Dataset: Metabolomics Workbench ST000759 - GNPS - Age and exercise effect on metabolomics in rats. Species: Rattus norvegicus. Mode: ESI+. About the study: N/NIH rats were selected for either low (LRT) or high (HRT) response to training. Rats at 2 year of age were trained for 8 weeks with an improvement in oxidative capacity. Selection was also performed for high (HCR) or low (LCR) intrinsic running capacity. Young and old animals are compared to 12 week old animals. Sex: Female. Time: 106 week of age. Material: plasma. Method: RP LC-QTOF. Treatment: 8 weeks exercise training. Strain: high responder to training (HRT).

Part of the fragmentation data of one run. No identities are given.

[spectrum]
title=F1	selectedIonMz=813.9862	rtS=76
542.3206 (1.00)
566.3181 (0.56)
813.9830 (0.44)
483.2481 (0.24)
507.2462 (0.14)
544.3432 (0.04)
104.1072 (0.03)

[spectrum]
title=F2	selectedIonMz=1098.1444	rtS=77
1098.1508 (1.00)
1086.6543 (0.37)
1085.6564 (0.36)
566.3237 (0.32)
542.3201 (0.24)
567.3221 (0.11)
590.3180 (0.09)
543.3252 (0.07)
507.2432 (0.07)
1062.6562 (0.04)
591.3274 (0.04)
1061.6350 (0.03)
1061.6643 (0.03)
508.2524 (0.03)
582.3010 (0.03)
520.3388 (0.03)
544.3445 (0.02)
1085.7144 (0.02)
1039.6669 (0.02)
624.4420 (0.02)
531.2537 (0.02)
1063.6461 (0.02)

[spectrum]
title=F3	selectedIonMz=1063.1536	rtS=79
1063.1544 (1.00)
520.3378 (0.05)
1061.6506 (0.05)
542.3230 (0.04)
544.3315 (0.04)
1039.6713 (0.04)
543.3233 (0.03)
1040.6703 (0.03)
483.2442 (0.01)
521.3386 (0.01)
484.2483 (0.01)
502.3344 (0.01)
184.0734 (0.01)
534.3491 (0.01)
623.4439 (0.01)
520.3674 (0.01)
104.1063 (0.01)
526.3231 (0.01)

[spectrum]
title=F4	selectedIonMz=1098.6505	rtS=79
1098.6527 (1.00)
1040.6700 (0.51)
566.3209 (0.13)
1087.6733 (0.11)
1086.6497 (0.10)
542.3215 (0.08)
1063.6665 (0.07)
1085.6309 (0.06)
544.3328 (0.05)
520.3429 (0.05)
1085.6667 (0.05)
1061.6488 (0.04)
1062.6537 (0.03)
1039.6598 (0.03)
567.3225 (0.03)
507.2505 (0.03)
1039.6971 (0.02)
521.3365 (0.02)
543.3235 (0.02)
995.3987 (0.02)
592.3320 (0.02)
1087.6329 (0.01)

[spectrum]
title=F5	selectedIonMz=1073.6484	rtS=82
1073.6414 (1.00)
1061.6503 (0.33)
542.3197 (0.23)
566.3195 (0.11)
1015.6675 (0.08)
544.3395 (0.03)
520.3343 (0.03)
483.2491 (0.02)
543.3265 (0.02)
1062.6514 (0.02)
558.2937 (0.01)
1037.6476 (0.01)
530.3222 (0.01)
567.3145 (0.01)
534.3531 (0.01)
507.2419 (0.01)
518.3243 (0.01)
104.1064 (0.01)
571.3445 (0.01)
1062.6975 (0.01)
623.4379 (0.01)

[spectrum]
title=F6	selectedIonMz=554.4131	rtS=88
496.3392 (1.00)
184.0738 (0.24)
478.3286 (0.07)
104.1080 (0.02)

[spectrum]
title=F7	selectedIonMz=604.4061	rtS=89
546.3535 (1.00)
604.4102 (0.21)
184.0735 (0.10)
528.3467 (0.06)
519.3290 (0.03)

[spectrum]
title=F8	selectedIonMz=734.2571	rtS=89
616.1755 (1.00)
674.2268 (0.21)
734.2479 (0.10)
549.3348 (0.04)
548.3358 (0.04)
496.3430 (0.02)

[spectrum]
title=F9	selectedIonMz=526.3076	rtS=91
526.3008 (1.00)
518.3221 (0.76)
459.2499 (0.20)
475.2204 (0.17)
104.1047 (0.13)
327.1980 (0.10)
459.2330 (0.09)
509.3945 (0.08)
467.2718 (0.06)
184.0684 (0.05)
370.1728 (0.05)
398.1790 (0.05)
385.2790 (0.05)
466.1359 (0.04)
86.0962 (0.04)
203.0099 (0.04)
133.0855 (0.04)
419.1820 (0.04)
187.0751 (0.03)
508.3006 (0.03)
478.2464 (0.03)
186.0775 (0.03)

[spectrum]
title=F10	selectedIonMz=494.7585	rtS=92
184.0737 (1.00)
464.2692 (0.37)
478.3199 (0.19)
477.2124 (0.19)
432.1981 (0.18)
431.1849 (0.09)
104.1087 (0.04)

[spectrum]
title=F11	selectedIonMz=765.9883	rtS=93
518.3207 (1.00)
459.2471 (0.27)
765.9861 (0.25)
534.2922 (0.03)
104.1089 (0.02)

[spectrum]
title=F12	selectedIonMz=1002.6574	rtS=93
1002.6541 (1.00)
991.6692 (0.27)
496.3391 (0.08)
518.3235 (0.05)
754.9857 (0.01)
478.3299 (0.01)
910.5391 (0.01)
459.2516 (0.01)
510.3539 (0.01)

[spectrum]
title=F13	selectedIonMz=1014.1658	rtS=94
518.3205 (1.00)
1014.1517 (0.81)
459.2441 (0.37)
519.3254 (0.19)
460.2526 (0.04)

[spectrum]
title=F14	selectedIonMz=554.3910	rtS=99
496.3387 (1.00)
554.3922 (0.14)
184.0734 (0.13)
478.3283 (0.08)
104.1075 (0.03)

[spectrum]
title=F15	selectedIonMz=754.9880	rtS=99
518.3188 (1.00)
496.3378 (0.76)
754.9863 (0.56)
459.2494 (0.20)
104.1077 (0.06)
184.0725 (0.06)
478.3244 (0.06)
522.3572 (0.04)
599.4288 (0.03)
519.3285 (0.02)

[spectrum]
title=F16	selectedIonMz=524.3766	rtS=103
184.0731 (1.00)
506.3493 (0.70)
185.0760 (0.44)
186.0776 (0.31)
104.1076 (0.22)
105.1105 (0.08)
125.0000 (0.07)
341.2946 (0.05)
86.0977 (0.04)
522.7016 (0.03)

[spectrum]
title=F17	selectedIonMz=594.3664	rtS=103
594.3583 (1.00)
535.2759 (0.18)
184.0723 (0.12)
534.2833 (0.05)
104.1078 (0.04)
478.2625 (0.04)
431.1810 (0.03)
475.2054 (0.02)
419.1864 (0.02)
162.9462 (0.01)
491.2571 (0.01)
522.3553 (0.01)
544.3412 (0.01)
146.9813 (0.01)
534.1656 (0.01)

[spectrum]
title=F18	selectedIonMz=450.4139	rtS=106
450.4148 (1.00)
88.1128 (0.64)
433.2087 (0.10)
433.1638 (0.08)
391.2739 (0.05)
59.0627 (0.03)
147.0769 (0.03)
330.2202 (0.02)

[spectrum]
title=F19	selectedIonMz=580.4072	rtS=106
522.3546 (1.00)
580.4078 (0.15)
184.0731 (0.10)
504.3450 (0.06)
104.1075 (0.02)

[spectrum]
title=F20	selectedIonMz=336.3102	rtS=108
151.0970 (1.00)
319.2883 (0.68)
89.0615 (0.26)
133.0860 (0.08)
301.2911 (0.04)
107.0710 (0.02)

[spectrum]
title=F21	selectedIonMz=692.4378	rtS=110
552.3178 (1.00)
692.4322 (1.00)
632.1695 (0.38)
184.0716 (0.12)
675.3781 (0.10)
675.2783 (0.10)
552.8236 (0.09)
104.1072 (0.07)
532.3326 (0.07)
544.3231 (0.07)
603.1721 (0.06)
632.2164 (0.06)
632.4336 (0.06)
560.3126 (0.06)
634.3962 (0.05)
633.1927 (0.04)
319.1879 (0.04)
235.1352 (0.04)
634.4073 (0.04)
633.3317 (0.03)
573.1393 (0.03)
544.3659 (0.03)

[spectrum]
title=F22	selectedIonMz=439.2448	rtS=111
319.1942 (1.00)
379.2148 (0.16)
439.2486 (0.11)

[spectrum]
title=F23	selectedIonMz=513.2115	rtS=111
457.1501 (1.00)
513.2104 (0.38)
184.0715 (0.03)
186.0766 (0.02)

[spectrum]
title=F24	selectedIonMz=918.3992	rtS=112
918.3948 (1.00)
638.1541 (0.65)
594.1655 (0.07)
510.3553 (0.06)
656.1653 (0.03)
521.1392 (0.03)

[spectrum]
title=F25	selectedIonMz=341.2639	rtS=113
341.2679 (1.00)
152.0620 (0.01)
229.0437 (0.01)
185.0997 (0.01)
165.0695 (0.01)
323.1889 (0.01)
151.0563 (0.01)
88.1124 (0.01)
215.0336 (0.01)

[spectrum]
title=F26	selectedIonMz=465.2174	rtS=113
235.1483 (1.00)
331.1461 (0.55)
220.1233 (0.31)
465.2212 (0.29)
237.1636 (0.25)
313.1354 (0.12)
281.1106 (0.11)
197.0731 (0.11)
119.0846 (0.08)
223.1470 (0.08)
299.1217 (0.07)
259.0125 (0.07)
405.1898 (0.06)
213.0497 (0.06)
131.0839 (0.06)
225.0630 (0.06)
234.1457 (0.05)
345.2042 (0.05)
409.1140 (0.03)
167.0611 (0.03)
165.0454 (0.03)
207.1205 (0.03)

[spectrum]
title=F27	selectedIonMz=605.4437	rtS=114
325.2120 (1.00)
88.1133 (0.06)
387.1749 (0.03)
319.1928 (0.03)
545.2449 (0.02)
547.3473 (0.02)
545.3295 (0.02)

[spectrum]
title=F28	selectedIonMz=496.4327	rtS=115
184.0734 (1.00)
478.3291 (0.39)
104.1076 (0.17)
313.2734 (0.06)
125.0004 (0.04)
496.4350 (0.04)
88.1123 (0.03)
258.1097 (0.03)
86.0978 (0.03)
419.2557 (0.03)
494.7617 (0.03)
283.1718 (0.03)
166.0620 (0.03)

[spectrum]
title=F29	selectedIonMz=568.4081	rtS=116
510.3542 (1.00)
568.4068 (0.14)
184.0733 (0.14)
492.3428 (0.07)
104.1075 (0.02)

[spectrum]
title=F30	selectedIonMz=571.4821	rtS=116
372.2308 (1.00)
371.2272 (0.87)
133.0860 (0.34)
554.4330 (0.31)
177.1120 (0.20)
89.0607 (0.17)
512.2798 (0.10)
134.0897 (0.09)
178.1158 (0.08)
327.2007 (0.05)
221.1382 (0.04)
328.2047 (0.04)
283.1739 (0.04)
513.3622 (0.04)
569.6449 (0.03)
90.0644 (0.03)
265.1636 (0.03)
284.1790 (0.03)
222.1410 (0.02)
